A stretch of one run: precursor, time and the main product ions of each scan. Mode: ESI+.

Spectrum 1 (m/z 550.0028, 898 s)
115.9586 20
116.9618 3
133.9674 6
376.7573 4
508.9804 7
509.4825 4
517.9852 10
526.9920 58
527.4953 14
527.9921 5
529.4955 6
529.9971 5
537.5092 5
538.4999 100
538.9979 29
539.4984 10

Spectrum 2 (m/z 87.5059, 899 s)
77.0003 67
77.9979 100
79.9426 32
81.9362 43
82.9943 34

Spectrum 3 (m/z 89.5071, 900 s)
77.9979 27
81.9369 12
82.9963 6
86.0046 6
87.0034 100

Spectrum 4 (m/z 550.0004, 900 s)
113.9666 6
115.9581 25
133.9694 19
166.9439 5
184.9496 7
508.9758 8
509.4792 7
517.9923 7
526.9904 71
527.4922 30
528.0028 6
528.4985 5
529.5054 11
530.0148 8
537.4951 12
538.5008 100
538.9975 25
539.4944 11

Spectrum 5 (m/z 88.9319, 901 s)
76.9988 8
77.9979 26
78.9258 6
81.9380 36
82.9980 6
86.0036 7
87.0041 100

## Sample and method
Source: Homo sapiens
Mass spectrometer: maXis 4G
Preparation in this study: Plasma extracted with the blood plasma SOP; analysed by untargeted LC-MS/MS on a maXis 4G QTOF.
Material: blood plasma
Clinical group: liver cirrhosis
Project: Nobel twin study blood plasma
Accession: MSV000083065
